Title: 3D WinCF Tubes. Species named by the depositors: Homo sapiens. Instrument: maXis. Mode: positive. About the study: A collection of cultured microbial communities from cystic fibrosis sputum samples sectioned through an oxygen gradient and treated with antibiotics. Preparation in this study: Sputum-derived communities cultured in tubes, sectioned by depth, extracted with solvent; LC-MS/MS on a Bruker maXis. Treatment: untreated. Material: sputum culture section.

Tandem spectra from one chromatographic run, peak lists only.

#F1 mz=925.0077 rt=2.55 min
145.0477 88
249.0607 71
272.0760 107
278.0335 76
519.9618 85
624.0928 71
644.0906 72
651.9140 62
670.5771 59
691.8965 95
713.4274 83
734.8354 52
741.6790 47
745.4084 43
766.1151 45
791.8253 52
809.3632 47
810.9249 90
859.3375 59
860.0195 52
912.8739 53
919.2155 55
922.0099 999
922.1833 53
923.0099 452
923.1192 90
923.2388 41

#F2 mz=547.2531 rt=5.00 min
81.0688 129
102.0847 77
109.0282 104
109.0635 107
120.0591 80
146.0528 82
149.0132 94
155.1071 74
192.1656 87
195.0728 112
196.1099 120
202.1099 186
230.1217 96
237.1499 98
259.0477 79
271.0607 85
275.0440 88
297.6914 98
299.8148 94
320.2683 98
348.8974 77
381.1854 91
391.1469 90
399.0298 99
412.9283 71
441.9740 91
453.9991 72
547.2493 999

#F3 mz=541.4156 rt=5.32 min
83.9709 118
122.0627 175
136.0692 106
142.1132 94
181.0837 116
183.1360 142
185.1647 214
207.1261 140
249.1592 106
255.1462 120
275.1113 108
282.2030 999
282.2429 116
283.1086 112
283.2013 230
284.1847 100
285.0385 98
285.9420 108
286.8840 96
311.1098 110
327.0024 114
327.1339 98
340.0609 108
346.9470 98
357.0430 102
379.0963 112
389.1561 128
439.0617 114

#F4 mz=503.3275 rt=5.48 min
83.0534 100
106.0596 136
125.1081 118
128.1055 106
133.0782 102
135.0000 114
155.8210 131
158.0300 85
159.0661 112
162.0502 91
163.0524 129
181.8604 89
189.0998 91
244.1640 999
245.1690 233
247.8763 108
259.1406 123
260.1606 478
261.1644 114
267.9540 121
272.8771 87
285.2400 99
296.0714 100
302.9625 89
319.0564 95
355.2536 125
390.8404 85
444.3051 135

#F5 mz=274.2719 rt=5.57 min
88.0694 267
89.0723 141
91.0494 179
99.0395 168
102.0877 101
103.0915 161
104.0667 119
106.0808 106
123.0861 146
130.0615 108
132.0391 143
146.9962 119
147.0709 190
158.0524 79
167.0699 128
173.0753 115
175.0595 602
184.0681 212
188.0487 146
188.0701 165
202.0873 117
212.0995 101
212.2327 174
230.2444 161
234.0102 101
256.2592 381
257.2654 148
274.2698 999

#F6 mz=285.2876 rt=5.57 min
81.0796 79
86.0937 77
90.1185 118
95.0863 113
96.0737 117
109.0963 190
118.9161 158
125.0547 65
130.0637 86
132.8810 103
136.0507 103
145.0455 69
159.0637 105
175.0568 173
176.0709 111
183.1746 159
186.0883 75
198.0887 96
210.0863 74
240.2311 999
241.2346 176
242.2467 63
243.0859 46
253.2920 62

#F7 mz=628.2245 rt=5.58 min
133.0851 117
170.9178 155
171.0946 129
171.1336 141
192.9546 120
241.0384 103
280.8819 129
281.0419 122
325.0820 101
364.8344 134
377.1597 138
385.0220 150
385.1937 185
409.1620 174
467.0273 103
491.9111 136
496.6755 108
531.2468 178
542.2634 117
551.4680 150
570.2674 999
571.2693 375
571.3301 120
572.2714 166
574.4896 117
586.2300 120
593.3146 113
626.2060 113

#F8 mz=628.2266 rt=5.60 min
145.0479 121
176.0629 127
180.1459 131
181.0676 157
244.9241 96
283.1419 102
313.9282 97
345.2050 151
354.8900 92
410.1697 90
411.2011 111
438.7825 127
483.3026 92
494.0515 103
503.9498 97
508.3013 115
528.7249 94
560.2885 92
563.2617 100
570.2635 999
570.3704 90
571.2726 436
572.2771 94
573.2927 111
582.2102 97
590.2096 125
594.2734 90
604.2501 125

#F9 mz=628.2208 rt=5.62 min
70.0790 99
133.0780 88
136.0714 109
138.0730 97
155.0128 111
189.1623 105
226.1011 116
295.1890 88
301.2032 82
327.1637 84
340.9298 93
341.8848 130
351.2625 95
357.1890 118
363.0931 93
368.2020 88
372.9358 111
398.1046 109
418.8182 99
453.1771 84
457.1724 99
477.0250 126
512.2211 107
515.7996 97
570.2670 999
571.2761 282
572.2814 200
604.2684 114

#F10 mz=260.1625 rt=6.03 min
55.0066 93
92.0556 108
94.0615 105
104.0433 206
105.0562 126
130.0613 161
131.0630 89
133.0574 96
134.0567 108
146.0583 508
147.0643 278
147.0827 190
148.0608 110
148.0922 119
158.0547 110
159.0652 437
172.0723 281
173.0736 108
175.0599 999
176.0640 243
177.0401 84
186.0872 148
188.0659 196
188.1002 117
189.0667 87
202.0870 101
258.1825 236
260.1608 924

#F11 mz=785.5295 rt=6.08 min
184.0689 65
268.2608 999
269.2627 200
371.3256 479
372.3313 124
437.1901 99

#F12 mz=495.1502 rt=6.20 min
80.9543 161
84.0742 122
120.0743 105
124.9899 82
135.0046 97
135.0785 84
171.1102 122
184.0666 109
185.1322 105
195.9623 97
225.8832 90
247.1443 82
254.8192 94
286.1470 109
310.2302 118
334.1843 92
335.2790 82
344.2602 80
357.0655 105
360.9904 82
390.8991 77
437.1933 999
438.1908 361
439.2157 90
451.1731 107
453.1710 120
471.1605 82
475.3278 95

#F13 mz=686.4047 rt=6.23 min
74.0361 36
159.0662 36
270.1821 225
271.1838 51
272.1983 999
273.2012 200
275.2729 36
437.1921 66

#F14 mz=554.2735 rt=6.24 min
101.8920 119
119.0821 95
159.0863 201
160.0934 87
167.0673 89
228.9562 104
237.0672 84
259.1501 84
272.1969 160
272.2731 119
273.2088 157
282.2629 118
283.0450 97
284.1977 262
285.2008 157
286.1548 99
289.1952 114
294.1861 82
299.1441 87
300.2522 94
307.1532 177
313.1257 80
334.1480 104
372.1459 94
403.8014 99
438.1957 167
530.3537 92
554.2729 999

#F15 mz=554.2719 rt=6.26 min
45.9516 109
74.0874 96
96.0717 78
119.0786 82
120.0743 84
122.0275 81
140.0682 109
160.0890 84
168.0116 84
176.0867 79
177.0455 82
184.0680 97
196.9821 105
217.0585 82
234.2321 84
272.2005 323
273.2047 150
282.0424 108
284.1991 292
285.1960 79
287.1534 99
335.1562 109
380.1807 85
428.2034 84
437.1845 133
499.2171 79
549.5880 91
554.2748 999

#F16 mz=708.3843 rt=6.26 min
120.0873 85
122.0165 71
159.0461 68
227.2027 60
260.8970 65
263.2463 80
311.1202 100
324.1470 67
327.1928 87
343.9061 67
359.2588 65
369.0764 68
397.2011 60
405.0365 77
433.1995 68
433.9032 61
437.1917 999
437.2507 81
438.1913 164
447.0452 65
487.3361 67
498.2848 81
504.1640 71
510.0149 68
583.1267 60
607.0136 93
686.4383 80
699.4053 85

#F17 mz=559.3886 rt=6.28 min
86.0937 54
120.0786 47
136.0715 56
137.0589 44
159.0712 47
160.0757 42
172.0789 59
204.1868 46
257.1952 41
270.1823 114
271.1878 40
271.7943 46
272.1988 999
273.2002 157
274.2005 118
284.1998 40
288.1937 721
289.1968 120
294.1805 44
295.1805 49
299.2643 62
301.8733 43
312.7001 62
330.1662 41
365.0887 44
408.0306 43
477.4511 45
499.2615 44

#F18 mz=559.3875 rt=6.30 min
111.0657 53
125.0368 75
157.0916 61
162.0511 53
169.0257 53
172.0736 62
177.0535 54
198.0130 60
221.1310 65
223.7579 86
227.1937 52
237.8973 55
270.1863 142
271.1778 58
272.1978 999
272.2452 56
273.2025 140
273.2480 59
284.1950 55
285.2011 52
287.9152 58
288.1942 646
289.1956 279
294.1739 88
298.9892 68
341.2128 59
385.1544 52
517.2639 56

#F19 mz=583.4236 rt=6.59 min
104.0017 128
107.0445 152
112.0420 122
175.0330 105
227.1967 103
234.7922 101
269.8509 139
283.0147 137
283.1451 128
284.2032 96
286.2155 573
287.2209 323
296.1976 116
296.2352 126
298.2143 999
298.2677 113
299.2188 559
302.2091 154
304.0669 94
313.0657 107
325.9892 167
375.2045 120
389.8503 113
437.2037 105
440.1784 137
442.2830 94
465.9621 120
581.2988 360

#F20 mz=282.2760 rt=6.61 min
77.9279 79
89.0328 65
106.0758 62
119.9958 58
123.0727 72
129.0624 53
158.8430 83
159.0648 490
160.0698 58
168.0796 111
169.0795 65
170.0610 67
171.0632 64
172.0722 508
173.0792 171
175.0645 101
183.0013 62
183.0691 73
183.1035 70
184.0732 999
185.0782 492
186.0836 105
187.0928 68
198.0898 370
200.0998 83
205.8175 61
212.1104 75
254.1783 63

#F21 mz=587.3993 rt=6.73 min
159.0688 62
163.0575 101
165.1048 72
177.0880 98
193.1286 78
199.0916 79
218.0057 82
223.1162 75
236.2355 71
260.1656 74
296.2914 93
299.1544 67
316.1838 999
316.2202 67
317.1871 106
327.3452 126
376.3109 68
428.1132 70
453.1525 86
459.2710 79
462.2281 68
491.1266 62
495.2987 62
523.2224 63
524.2869 67
543.3843 59
544.4368 66
585.3759 66

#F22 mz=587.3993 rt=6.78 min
101.9801 133
125.1078 100
127.1395 102
131.0629 105
146.1727 110
157.0191 102
158.9582 82
195.0226 102
206.9198 95
227.1965 93
243.8485 82
272.2267 90
282.1415 97
293.1874 82
314.1673 92
314.8442 105
315.2006 90
316.1828 999
317.1830 443
318.1937 105
320.2500 92
358.1966 82
368.1257 80
370.9765 76
400.1737 99
458.1121 76
526.2314 78
569.3209 80

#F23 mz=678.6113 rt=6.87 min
98.9791 49
183.8790 52
184.0677 52
192.0386 47
260.1652 47
272.2366 75
291.2368 55
323.2239 50
338.2630 332
339.2648 79
341.3555 78
362.0748 56
363.3330 999
364.1431 48
364.3339 285
365.1254 51
365.3344 86
365.3960 58
437.1885 51
445.1595 54
447.2759 54
451.1142 49
463.2151 48
466.1935 50
491.2799 47
528.1256 55
618.1671 49
619.4182 47

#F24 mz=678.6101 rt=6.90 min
104.1011 87
176.0681 83
184.0740 109
221.1367 75
236.9935 66
260.1524 87
307.1389 84
308.0977 85
311.1375 79
338.2639 644
339.2683 150
340.2218 76
340.7610 68
341.3477 181
342.3482 67
346.3248 80
361.3134 70
363.2106 67
363.3304 999
364.3373 357
364.3898 67
417.0951 81
485.0519 89
485.2551 70
495.1327 74
504.3377 139
512.2886 81
533.1264 67

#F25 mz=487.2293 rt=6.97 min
105.1118 101
124.9859 105
126.9404 67
127.0345 75
133.0806 67
142.9353 168
166.1539 92
173.1238 76
181.0865 82
184.0682 84
239.1423 85
252.1481 128
298.9655 95
308.2903 88
313.2667 84
327.0674 67
329.9173 67
342.2164 67
352.0872 81
363.2530 72
365.1537 92
367.2917 87
368.2410 67
368.2838 87
437.1847 105
447.2728 87
452.2602 73
487.2291 999

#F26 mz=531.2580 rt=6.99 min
106.9974 58
115.0162 69
124.9904 75
132.0941 81
142.9324 62
151.0344 59
166.0592 68
195.0065 74
209.1167 64
221.0811 72
221.1344 65
228.0490 64
274.2255 61
286.2316 80
303.2155 65
315.9255 60
319.2237 60
339.2906 93
377.0830 74
401.2573 66
403.2828 68
411.2975 126
412.3125 81
427.2867 108
451.3008 147
466.5598 66
510.4694 59
531.2590 999

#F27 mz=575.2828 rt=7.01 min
87.0388 42
109.0967 44
124.0783 57
134.0868 50
149.0204 41
156.0292 44
175.0961 52
206.1829 49
221.0718 41
222.1402 44
225.0145 43
245.0610 40
246.8599 41
300.2523 48
331.0842 42
334.1842 44
339.1558 44
367.2684 44
405.7809 67
455.3261 95
456.3490 41
459.3218 40
467.3020 46
482.3503 46
485.2537 49
495.3236 56
570.1044 43
575.2821 999

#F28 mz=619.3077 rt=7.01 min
64.9955 21
95.0851 30
103.1237 18
133.0896 26
135.0115 20
146.9768 18
171.1257 19
215.9616 18
253.1747 20
265.0848 19
286.3084 21
291.2269 23
307.0286 22
317.9953 19
319.2159 21
341.3014 20
353.1656 23
369.1948 21
427.8949 19
498.8440 19
504.4586 19
508.7495 22
522.5037 19
549.2291 20
549.3083 19
559.9685 20
611.3902 18
619.3082 999

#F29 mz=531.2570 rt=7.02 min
80.0517 108
104.1031 77
124.9835 66
133.0827 146
134.9999 85
135.1133 70
140.9944 65
175.1461 80
176.9900 78
184.0032 67
205.1081 71
226.1641 77
228.1205 67
239.0854 108
248.0044 63
264.2730 74
274.1722 82
279.1121 82
315.0986 86
339.2963 62
389.3499 66
401.2565 121
411.3050 325
412.3089 71
415.0800 77
471.2857 244
527.0988 71
531.2538 999

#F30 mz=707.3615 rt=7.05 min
112.0820 26
120.0590 24
123.0177 36
133.0816 24
153.0859 24
157.0168 26
181.1318 26
184.0695 50
256.2587 29
292.2932 26
297.2284 25
358.0766 27
367.3925 27
378.0827 24
434.2428 25
444.2042 26
451.2583 32
461.1471 24
532.3651 28
534.2289 24
569.2646 24
605.4079 34
605.5545 32
606.4213 35
620.9980 24
649.2980 25
680.2179 29
707.3624 999

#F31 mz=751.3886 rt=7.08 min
171.1336 105
177.0562 127
183.1145 83
184.0718 179
215.1241 92
227.1968 90
233.0745 93
255.2256 186
256.2313 107
265.2533 81
283.2591 81
310.2934 80
339.3391 81
343.2172 86
371.2338 126
389.3483 105
421.2216 173
422.2350 102
446.2766 84
578.5133 145
628.2372 87
649.4464 141
650.4503 262
651.4531 118
695.2375 86
747.4459 152
749.4772 81
751.3883 999

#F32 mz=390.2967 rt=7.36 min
136.9286 109
144.9067 68
149.0218 94
176.9557 49
179.0058 68
223.0924 86
261.8484 47
279.0491 81
289.1951 93
290.1662 76
319.1912 54
337.1915 46
351.3114 96
352.2697 124
388.2663 65
390.2931 999

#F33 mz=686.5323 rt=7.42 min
98.1010 97
111.1138 90
120.9799 98
126.0436 88
237.2170 95
247.0378 88
284.9778 98
311.2462 79
319.2216 286
320.1862 77
320.2250 114
332.1918 80
335.0822 87
339.2984 91
372.0880 84
390.2939 999
391.2957 474
410.0608 90
487.2715 81
492.7265 84
498.2844 79
503.3204 91
521.4497 86
545.4616 79
547.4634 185
548.4764 138
589.4126 95
682.4072 86

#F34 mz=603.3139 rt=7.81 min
125.0947 87
162.0437 59
164.0770 61
176.0578 58
177.1277 62
198.1251 68
207.0964 66
208.0972 58
212.1661 64
235.0911 72
248.1299 62
282.2797 58
284.9010 59
299.1854 72
302.1844 60
321.2425 114
340.3360 61
341.3062 70
343.2173 67
369.1761 60
370.1928 60
435.1384 60
474.3291 62
483.3622 184
487.3584 66
566.2431 67
571.9482 79
603.3168 999

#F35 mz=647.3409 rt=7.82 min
56.9568 43
81.0635 49
95.0864 42
123.1135 75
125.1271 53
132.9865 49
135.0532 49
137.1288 54
144.1205 55
201.1982 45
213.0996 58
285.2366 52
287.1502 43
322.2674 39
343.2173 42
349.1749 43
352.3072 40
369.3480 44
399.4749 43
413.2881 41
444.3638 41
471.2385 41
509.4554 293
510.1736 56
510.4615 63
632.2549 41
632.6949 39
647.3397 999

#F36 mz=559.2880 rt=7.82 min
123.1171 126
133.0828 79
142.9368 106
144.9307 73
151.0929 128
161.0961 143
184.0331 97
184.0627 118
192.1188 102
242.8474 87
243.1262 108
245.9645 79
248.8789 122
305.2401 81
315.2224 128
412.2098 89
421.2880 97
430.9231 85
431.1872 81
439.3356 118
440.3666 99
458.3513 79
502.1132 104
509.2479 97
518.3410 89
526.3510 87
549.4859 77
559.2908 999

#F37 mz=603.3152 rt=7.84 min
87.0408 45
119.0831 48
133.0829 50
164.0746 45
171.0844 53
177.1266 71
184.0682 80
207.0964 47
211.9723 39
226.2003 39
232.1378 39
239.0858 53
255.9123 39
289.1853 45
291.0815 42
322.1570 42
372.2038 46
398.4070 43
405.2531 48
435.3627 42
439.3329 45
473.3125 40
483.3620 77
489.1992 36
523.3525 53
524.3602 36
531.5176 39
603.3157 999

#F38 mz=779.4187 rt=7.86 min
130.0818 80
151.1075 80
177.1123 107
180.1114 74
184.0728 207
235.0850 76
256.2430 76
342.3962 87
368.2141 112
392.3274 76
393.3045 84
410.2345 94
410.3190 76
457.3517 84
463.2074 94
599.5067 94
600.4931 111
603.3218 131
641.5916 83
677.5051 96
678.4792 188
680.4841 157
687.5382 84
724.5049 80
739.5486 76
742.4220 90
777.4803 77
779.4172 999

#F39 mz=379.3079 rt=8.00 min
81.0671 101
117.0999 125
129.0658 120
134.0662 77
135.0833 131
138.0453 101
153.1230 79
169.0725 125
176.0631 50
176.9981 138
182.0825 206
183.0913 131
184.0706 105
195.1279 116
198.9459 101
214.0991 140
225.0834 105
255.2194 103
264.2700 64
279.1888 66
283.2587 105
293.1880 140
309.3418 107
315.8546 50
322.3121 125
379.3076 999

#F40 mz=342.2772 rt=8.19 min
65.9204 56
79.0534 87
82.0941 70
145.0383 73
146.0576 81
147.1214 62
159.0644 213
160.0673 49
161.0707 76
162.0562 68
164.9285 89
172.0754 70
173.0763 89
176.0629 67
186.0855 62
188.0759 67
205.0655 105
212.8557 71
215.1211 83
226.1014 68
233.2262 111
253.1084 52
296.2867 78
297.3347 81
324.3332 48
340.2257 95
340.2588 103
342.2775 999

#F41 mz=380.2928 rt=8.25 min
55.0332 62
80.0481 60
86.0917 61
88.9783 81
97.9848 65
115.0521 84
123.0595 60
144.0391 68
158.0561 77
159.0645 254
164.1404 79
166.0459 66
172.0736 741
173.0756 228
174.0954 70
186.0866 122
192.0578 63
214.1185 112
219.0809 63
227.2534 65
234.0737 73
254.1485 66
256.1684 62
270.1768 73
284.1996 69
298.2200 74
310.2123 63
380.2907 999

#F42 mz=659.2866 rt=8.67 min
81.0618 42
84.0766 44
188.0489 60
227.1132 44
264.2669 45
267.2637 56
279.0560 48
311.2504 47
328.2693 61
337.0217 74
349.2395 54
375.9526 42
440.3377 44
448.3120 47
497.3008 57
520.5070 52
521.4515 108
527.1934 65
572.4383 66
582.2393 100
583.2473 163
584.2493 138
585.2546 80
638.3099 45
639.3223 84
639.3984 45
640.3112 42
659.2885 999

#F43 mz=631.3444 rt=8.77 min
102.0586 119
109.0946 109
113.0925 113
119.9523 113
134.0822 111
247.9606 92
250.1190 94
266.1151 113
274.0966 88
275.1871 107
281.1917 119
325.2073 96
335.2208 90
350.4140 162
357.2946 78
359.1571 103
388.1174 92
399.2005 86
401.2168 80
403.3140 111
405.0569 100
437.3179 94
504.3426 82
593.1351 94
626.7630 176
628.4662 92
629.5958 82
631.3453 999

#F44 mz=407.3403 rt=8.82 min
86.0919 78
93.0695 90
94.0598 104
95.0554 108
124.9925 89
161.9122 89
164.0109 85
166.0540 99
167.0494 87
182.0820 115
184.0716 235
185.0702 129
195.0897 157
264.2644 371
266.0927 80
271.9749 75
286.1104 78
315.7734 78
317.1313 66
320.3860 89
330.2966 61
338.2124 82
338.3038 111
365.2297 82
390.3927 94
404.3971 97
405.1971 63
407.3395 999

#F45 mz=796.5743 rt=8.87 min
86.0902 84
115.0777 71
133.0840 98
140.0704 77
146.9816 183
147.9761 67
164.0105 72
171.1342 71
184.0718 999
185.0751 125
195.0004 113
199.0520 70
199.1639 71
208.0050 75
219.1104 72
227.1981 106
228.2069 80
241.9648 71
260.1620 83
271.2273 89
283.1549 76
498.1200 65
521.4586 77
578.5363 66
604.5342 75
643.3186 77
659.6057 97
794.6235 222

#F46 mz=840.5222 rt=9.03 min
146.9761 253
174.9119 74
178.9816 78
184.0702 999
185.0724 169
262.0522 78
264.0208 86
265.2497 70
277.2187 86
305.9801 77
374.1192 72
411.3822 77
502.3708 75
553.5046 82
577.5158 118
654.5458 75
654.6168 102
656.6073 78
721.4624 119
724.4810 93
781.5936 90
782.5651 285
783.5628 122
783.6161 93
784.5629 107
836.5977 81
838.6622 110
840.5348 79

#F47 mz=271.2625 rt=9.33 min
91.0514 81
100.0522 76
104.0434 85
116.0461 110
125.0637 81
129.0468 94
133.0471 89
134.8870 79
143.0819 75
144.0371 103
144.0752 76
146.0572 261
147.0642 393
148.0853 88
149.0861 81
160.0658 76
161.9400 81
175.0612 999
184.0655 125
186.0517 146
188.0683 595
200.1001 146
202.0852 142
203.1090 78
214.0992 129
216.0963 75
230.1347 72
230.1732 75

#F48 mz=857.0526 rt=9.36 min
109.0968 176
131.0632 135
133.0788 377
183.1704 244
184.0713 525
197.1023 117
217.1027 125
221.1371 165
227.2002 999
228.2039 242
284.9984 121
356.1160 143
393.1943 133
441.2975 139
487.3234 137
505.7325 129
571.4397 111
577.5222 161
686.4735 139
697.1735 121
708.4653 164
713.3650 127
714.5974 109
721.4850 109
788.5018 168
808.3869 123
853.6737 200
854.6674 161

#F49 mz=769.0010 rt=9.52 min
81.8815 97
97.0992 106
133.0825 362
146.9741 89
177.1101 110
184.0696 748
185.0737 156
199.1689 189
211.2057 85
227.1966 999
228.2015 156
375.2001 116
474.8649 84
521.3357 84
523.4662 106
524.4722 296
525.4684 175
577.5324 87
591.0734 88
627.5302 124
664.4850 85
707.4974 93
708.4612 167
709.4464 94
760.5746 139
765.5559 110
765.6083 143
766.5699 162

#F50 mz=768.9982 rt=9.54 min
85.0637 126
137.0565 152
138.0521 124
183.1662 187
184.0699 999
185.0704 135
199.1664 124
227.1983 671
228.2023 154
417.7451 145
419.2457 124
523.4725 202
524.4661 245
525.4797 187
570.4176 133
577.5206 172
599.4981 145
600.5164 208
600.6141 132
601.5012 141
627.5289 204
628.5246 154
631.5577 139
708.4596 139
738.2292 133
760.5727 235
766.5186 137
766.5690 350

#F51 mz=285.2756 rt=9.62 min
77.8981 93
86.9442 102
105.0505 78
130.0613 108
133.0505 108
134.0936 80
146.0558 241
147.0638 310
148.0681 81
154.0605 81
155.0575 90
160.0731 81
162.0662 69
174.0526 85
175.0598 999
176.0391 112
176.0628 138
186.0514 331
187.0520 135
188.0686 525
189.0777 105
202.0815 85
202.1295 73
225.1159 75
226.1162 81
228.2286 85
230.1143 80
258.1491 72
